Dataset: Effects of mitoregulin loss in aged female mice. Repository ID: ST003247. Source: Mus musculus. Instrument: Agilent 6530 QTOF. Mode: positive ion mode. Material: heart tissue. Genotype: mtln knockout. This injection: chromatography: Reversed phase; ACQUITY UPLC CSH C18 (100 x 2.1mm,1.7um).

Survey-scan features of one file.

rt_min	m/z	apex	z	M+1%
8.12	794.574	3.4e5	1	46
8.12	718.574	2.1e5	1	41
8.13	820.624	3.0e5	1	50
8.13	748.588	1.3e5	1	42
8.13	796.603	6.7e4	-	-
8.13	1023.636	5.7e4	1	63
8.15	102.128	9.2e5	1	8
8.15	862.635	2.1e5	1	53
8.16	116.143	2.3e5	1	8
8.16	118.122	3.6e4	1	8
8.17	537.536	9.7e4	1	38
8.17	638.657	4.5e4	1	44
8.17	624.641	4.3e4	1	43
8.19	836.619	1.6e6	1	53
8.19	774.602	2.0e5	1	45
8.20	812.618	7.3e5	1	50
8.21	720.591	1.1e5	1	41
8.21	771.636	7.7e4	-	-
8.21	1199.982	6.1e4	1	86
8.25	1342.930	4.8e6	1	94
8.25	680.482	4.6e6	1	47
8.25	663.456	3.2e6	1	47
8.25	1325.901	1.8e5	1	95
8.25	1439.006	1.4e5	1	97
8.25	1347.908	5.8e4	-	-
8.26	776.562	2.0e6	1	50
8.26	736.544	1.8e5	1	49
8.26	1552.112	8.5e4	1	101
8.26	1348.890	3.4e4	1	42
8.27	764.577	3.7e6	1	54
8.27	750.561	3.7e6	1	53
8.27	778.580	4.5e5	1	33
8.28	1413.005	6.9e4	1	100
8.29	806.571	1.4e5	1	49
8.29	634.541	7.1e4	1	40
8.29	802.577	4.7e4	1	48
8.30	824.618	1.7e5	1	48
8.32	746.607	2.4e5	1	42
8.33	708.511	3.7e4	1	48
8.33	850.632	3.5e4	1	52
8.35	685.437	5.7e4	1	46
8.41	796.607	6.8e4	-	-
8.42	822.632	3.4e4	1	53
8.43	794.573	3.1e5	1	47
8.43	800.617	1.3e5	1	47
8.45	658.541	5.6e4	1	46
8.47	838.635	4.5e5	1	51
8.47	702.544	4.0e4	1	44
8.48	862.635	3.3e5	1	53
8.51	752.562	2.9e5	1	43
8.52	772.629	3.9e4	1	49
8.52	684.557	3.1e4	1	44
8.53	759.641	2.0e6	1	49
8.53	778.578	1.8e5	1	48
8.53	781.620	8.6e4	-	-
8.53	782.605	5.1e4	-	-
8.54	729.427	1.6e5	1	61
8.57	762.605	1.5e6	1	49
8.57	784.585	4.8e4	-	-
8.64	741.555	4.8e4	1	47
8.65	788.620	5.2e6	1	50
8.65	811.666	3.9e5	1	49
8.65	1576.226	1.0e5	1	98
8.67	785.656	4.9e5	1	51
8.67	728.560	7.9e4	1	45
8.71	810.601	1.6e5	-	-
8.71	796.589	4.0e4	1	51
8.77	814.634	2.5e5	1	48
8.83	566.551	3.3e4	1	39
8.90	610.542	1.3e5	1	38
8.90	615.498	1.3e5	1	38
8.90	746.572	6.4e4	1	44
8.96	592.567	3.2e4	1	40
8.97	636.558	3.8e5	1	42
8.97	641.513	2.1e5	1	41
8.97	657.486	5.1e4	1	41
8.98	773.656	3.5e5	1	47
8.98	1260.034	3.1e4	1	89
8.99	795.635	4.4e4	1	54
9.09	802.634	5.2e4	1	50
9.11	804.594	2.0e5	1	49
9.11	799.670	1.2e5	1	48
9.13	565.569	3.9e5	1	37
9.13	666.689	2.9e5	1	44
9.13	652.674	2.9e5	1	44
9.15	587.549	3.8e4	1	39
9.31	691.529	4.3e4	1	45
9.35	835.665	1.4e5	1	50
9.38	813.688	1.3e6	1	55
9.41	548.504	5.9e4	1	37
9.42	787.672	2.0e6	1	50
9.42	790.649	1.1e5	-	-
9.42	791.640	4.6e4	-	-
9.45	816.654	1.3e5	1	47
9.47	809.652	1.7e5	1	50
9.54	1212.722	4.9e4	1	99
9.54	1142.644	4.2e4	1	93
9.56	617.513	8.7e4	1	39
9.57	612.558	1.1e5	1	38
9.58	667.529	2.0e5	1	43
9.58	683.502	3.7e4	1	44
9.60	662.574	2.7e5	1	43
9.60	769.587	5.3e4	1	50
9.64	638.574	1.3e5	1	42
9.65	643.529	9.5e4	1	41
9.71	616.565	3.7e4	1	42
9.73	594.583	4.3e4	1	40
9.74	1059.650	2.5e5	1	73
9.77	570.445	1.1e5	1	35
9.80	646.614	3.2e4	1	46
9.82	620.598	4.0e4	1	42
9.83	642.580	3.6e4	-	-
9.84	801.687	3.6e5	1	49
9.86	823.667	6.3e4	1	51
10.01	593.599	9.7e4	1	40
10.01	694.720	7.7e4	1	46
10.01	680.704	7.7e4	1	45
10.02	615.581	3.1e4	1	42
10.26	815.704	4.0e5	1	52
10.26	837.684	8.9e4	1	51
10.44	647.462	2.4e7	1	53
10.51	744.593	4.0e4	1	52
10.54	622.615	9.8e4	1	41
10.57	644.596	4.3e4	1	44
10.60	809.485	7.6e4	1	52
10.95	658.612	3.1e4	1	46
11.06	835.602	6.1e4	1	57
11.08	814.675	4.6e6	1	61
11.08	819.629	8.3e4	1	55
11.21	118.122	6.9e4	-	-
11.25	130.159	5.6e4	1	10
11.27	103.131	1.6e5	1	4
11.27	117.146	4.0e4	-	-
11.34	672.627	3.8e4	1	46
11.34	650.645	3.5e4	1	46
11.38	116.144	5.0e5	-	-
11.42	102.128	2.0e6	-	-
11.63	1563.008	2.0e5	1	99
11.66	812.659	7.5e6	1	61
11.66	795.632	5.8e5	1	59
11.66	812.880	4.6e5	1	58
11.66	882.736	3.1e5	1	66
11.66	896.750	8.8e4	1	65
11.66	197.081	7.5e4	1	10
11.66	840.687	4.9e4	1	56
11.68	817.614	4.4e5	1	58
11.69	833.586	5.6e4	1	74
11.92	1515.011	6.4e5	1	96
11.92	1497.981	9.7e4	1	95
11.92	1519.967	7.6e4	1	90
11.94	828.687	6.0e4	1	58
11.96	687.677	7.5e4	1	47
11.96	774.782	4.1e4	1	57
11.96	788.797	3.5e4	1	55
12.05	966.757	5.2e4	1	65
12.05	1541.021	4.4e4	1	100
12.12	887.689	3.9e4	1	64
12.12	1440.991	3.6e4	1	89
12.13	916.742	5.5e4	1	63
12.14	882.738	9.0e5	1	70
12.20	1467.010	6.7e5	1	92
12.20	1449.981	1.2e5	1	89
12.20	1471.966	7.6e4	1	85
12.21	942.757	2.3e5	1	67
12.24	798.677	9.3e4	1	58
12.24	790.693	3.1e4	1	55
12.27	992.772	1.0e5	1	71
12.31	866.725	4.4e4	1	58
12.32	1493.023	8.2e4	1	91
12.33	1517.026	2.9e5	1	95
12.33	816.710	9.6e4	1	56
12.33	1499.995	4.5e4	1	90
12.44	923.713	5.4e4	1	63
12.47	842.725	1.5e5	1	56
12.51	968.771	1.5e5	1	70
12.51	994.789	9.7e4	1	70
12.52	873.697	6.1e4	1	58
12.53	952.832	4.8e4	1	64
12.54	868.740	6.4e5	1	60
12.54	892.739	2.0e5	1	61
12.54	942.754	8.9e4	1	63
12.54	938.816	7.9e4	1	65
12.59	918.752	4.9e5	1	65
12.59	1451.985	7.1e4	1	89
12.59	988.827	3.7e4	1	73
12.60	1469.014	4.1e5	1	90
12.60	899.706	9.8e4	1	59
12.62	894.751	2.3e6	1	63
12.62	964.828	3.0e5	1	66
12.62	978.842	1.7e5	1	67
12.68	950.778	1.7e5	1	63
12.68	885.667	5.1e4	1	65
12.69	944.767	1.8e6	1	69
12.69	880.715	1.8e6	1	66
12.69	1014.843	1.2e5	1	70
12.69	951.802	1.1e5	1	39
12.69	949.723	9.8e4	-	-
12.69	863.687	8.9e4	1	65
12.69	1028.858	7.7e4	1	70
12.69	1495.027	5.0e4	1	90
12.71	885.677	5.2e4	1	63
12.75	968.769	1.4e5	1	68
12.75	996.796	6.1e4	1	54
12.78	970.783	1.9e5	1	62
12.78	994.784	1.1e5	1	69
12.81	792.708	9.4e4	1	50
12.86	818.724	3.5e5	1	55
12.86	888.800	6.2e4	1	63
12.86	902.815	4.0e4	1	61
12.88	951.745	8.8e4	1	66
12.89	946.789	1.6e6	1	68
12.89	1016.864	1.3e5	1	72
12.89	1030.879	8.8e4	1	74
12.89	925.728	6.6e4	1	65
12.89	932.770	3.6e4	1	68
12.90	920.775	1.3e6	1	66
12.90	990.850	1.1e5	1	70
12.90	1004.865	7.4e4	1	65
12.94	914.819	2.1e5	1	62
12.94	849.697	4.3e4	1	58
12.95	844.744	1.3e6	1	59
12.95	928.835	1.3e5	1	60
12.97	944.775	2.3e5	1	66
12.97	926.807	4.1e4	1	57
12.98	870.761	3.8e6	1	62
12.98	940.837	5.1e5	1	65
12.98	970.791	3.2e5	1	68
12.98	954.854	2.9e5	1	66
12.98	996.805	1.3e5	1	69
12.98	1471.042	1.1e5	1	90
12.98	875.715	1.1e5	1	55
12.98	700.630	4.6e4	1	48
12.98	872.999	3.6e4	-	-
13.01	868.741	1.4e5	1	58
13.05	894.758	6.1e5	1	63
13.05	978.848	4.2e4	1	69
13.07	952.835	8.2e4	1	67
13.07	917.701	4.7e4	1	59
13.08	896.776	1.2e7	1	65
13.08	966.852	1.0e6	1	71
13.08	980.869	5.9e5	1	69
13.08	901.733	2.2e5	1	58
13.08	899.015	1.6e5	-	-
13.08	899.156	6.1e4	-	-
13.15	920.774	3.8e6	1	67
13.15	926.749	5.3e4	-	-
13.16	990.850	3.4e5	1	70
13.16	1004.865	1.9e5	1	69
13.16	925.758	9.0e4	-	-
13.17	946.788	3.8e6	1	68
13.18	1016.866	3.4e5	1	72
13.18	1030.881	1.9e5	1	71
13.20	951.746	1.0e5	-	-
13.20	952.764	6.7e4	-	-
13.24	858.754	2.1e5	1	57
13.27	972.800	2.8e5	1	67
13.28	884.768	5.0e5	1	61
13.30	864.802	3.5e4	1	57
13.34	794.726	1.4e5	1	54
13.34	927.744	1.3e5	1	61
13.34	908.769	8.9e4	1	64
13.35	922.786	4.6e6	1	67
13.35	992.864	5.0e5	1	71
13.35	1006.879	2.9e5	1	68
13.35	978.844	4.8e4	1	65
13.35	714.620	4.5e4	1	56
13.36	948.802	3.3e6	1	68
13.36	1018.883	2.9e5	1	70
13.36	1032.898	1.7e5	1	71
13.36	953.763	7.8e4	-	-
13.36	910.781	5.7e4	1	53
13.37	891.820	9.0e4	1	30
13.39	904.830	8.0e4	1	59
13.40	820.739	9.2e5	1	60
13.40	934.784	7.0e4	1	65
13.41	998.813	6.3e4	1	71
13.42	916.832	5.1e5	1	63
13.42	930.845	2.7e5	1	62
13.42	851.708	6.8e4	1	54
13.43	846.752	4.6e6	1	60
13.46	942.847	7.4e5	1	66
13.46	956.862	3.9e5	1	65
13.46	877.730	1.3e5	1	56
13.46	974.813	1.1e5	1	67
13.46	928.829	6.4e4	1	60
13.47	872.770	1.1e7	1	63
13.47	873.998	4.3e5	-	-
13.47	875.147	5.2e4	-	-
13.49	875.793	5.6e5	-	-
13.50	875.007	1.3e5	-	-
13.54	901.182	1.1e5	-	-
13.55	898.798	2.0e7	1	68
13.56	903.763	1.3e5	1	59
13.58	968.875	7.7e5	1	70
13.58	982.889	3.9e5	1	68
13.59	954.856	6.4e4	1	66
13.60	896.779	1.2e6	1	67
13.62	922.794	4.8e6	1	67
13.62	966.854	5.9e4	1	66
13.62	980.869	5.2e4	1	62
13.62	936.807	4.3e4	1	65
13.65	992.871	3.0e5	1	70
13.65	1006.885	1.6e5	1	70
13.66	948.808	3.1e6	1	68
13.67	948.794	3.0e6	1	69
13.69	1018.870	2.2e5	1	72
13.69	834.746	1.4e5	1	53
13.69	1032.884	1.3e5	1	70
13.69	690.611	3.4e4	1	50
13.71	974.809	1.7e5	1	71
13.71	930.829	1.3e5	1	61
13.71	904.777	4.6e4	1	55
13.72	860.764	7.1e5	1	59
13.72	945.857	4.3e4	-	-
13.73	971.877	6.3e4	1	34
13.74	102.128	1.1e6	1	8
13.74	886.780	1.0e6	1	65
13.74	116.143	2.9e5	1	8
13.74	956.854	1.8e5	1	64
13.74	130.159	3.4e4	1	9
13.75	118.122	4.2e4	-	-
13.80	898.793	1.6e6	1	64
13.80	994.888	5.3e5	1	69
13.80	1008.902	3.0e5	1	69
13.80	929.767	1.1e5	-	-
13.80	980.868	4.4e4	1	66
13.81	924.809	5.0e6	1	67
13.81	950.824	2.5e6	1	68
13.81	912.809	2.4e5	1	64
13.81	1020.902	2.1e5	1	71
13.81	1034.917	1.2e5	1	70
13.81	955.789	5.2e4	-	-
13.84	828.795	3.2e4	-	-
13.85	829.804	5.9e5	1	55
13.85	976.838	1.5e5	1	68
13.85	796.743	1.2e5	1	51
13.85	910.790	3.9e4	1	64
13.86	822.762	1.2e6	1	60
13.86	892.834	1.7e5	1	60
13.86	906.838	1.2e5	-	-
13.86	936.807	8.8e4	1	63
13.87	918.850	4.1e5	1	64
13.87	932.863	2.2e5	1	61
13.87	907.828	6.8e4	1	31
13.90	853.738	5.5e4	1	51
13.91	848.780	5.3e6	1	60
13.91	944.870	5.6e5	1	66
13.91	958.888	2.8e5	1	65
13.91	879.761	8.4e4	1	61
13.91	930.848	5.2e4	1	63
13.91	851.008	5.2e4	-	-
13.92	944.876	5.5e5	1	67
13.94	876.021	5.5e5	1	30
13.94	877.173	6.8e4	-	-
13.95	874.795	1.4e7	1	64
14.00	900.810	1.8e7	1	68
14.00	903.196	9.5e4	-	-
14.06	956.869	6.8e4	1	63
14.07	970.889	7.9e5	1	72
14.07	984.904	4.3e5	1	68
14.07	905.771	1.4e5	1	57
14.08	938.824	3.4e4	1	67
14.10	926.826	1.7e6	1	62
14.10	929.834	1.1e5	-	-
14.12	996.903	1.5e5	1	62
14.12	1010.917	8.2e4	1	65
14.13	924.812	9.6e5	1	69
14.13	994.889	7.8e4	1	74
14.13	1008.903	5.3e4	1	67
14.14	950.829	2.7e6	1	69
14.14	1020.906	2.1e5	1	72
14.14	836.779	1.9e5	1	55
14.14	976.843	1.4e5	1	70
14.14	1034.921	1.2e5	1	71
14.16	955.801	7.3e4	-	-
14.17	906.810	7.6e4	1	57
14.18	862.795	6.9e5	1	58
14.18	932.866	1.3e5	1	61
14.18	1022.916	8.6e4	-	-
14.19	952.840	1.0e6	-	-
14.19	1036.931	5.3e4	-	-
14.22	888.810	1.3e6	1	62
14.23	893.764	3.8e4	1	59
14.24	914.825	7.5e5	1	66
14.24	998.914	7.0e4	1	54
14.25	118.122	4.5e4	1	9
14.26	102.128	1.4e6	1	8
14.26	116.143	3.7e5	1	8
14.26	978.856	2.3e5	1	66
14.26	130.159	4.3e4	1	10
14.26	957.803	3.7e4	-	-
14.27	953.844	7.2e5	1	35
14.27	1023.919	5.4e4	1	40
14.27	931.786	4.1e4	-	-
14.27	1037.935	3.7e4	1	35
14.27	940.835	3.2e4	1	66
14.29	908.811	2.0e5	1	63
14.29	882.792	8.8e4	1	57
14.31	934.861	2.0e5	-	-
14.32	920.872	3.1e5	-	-
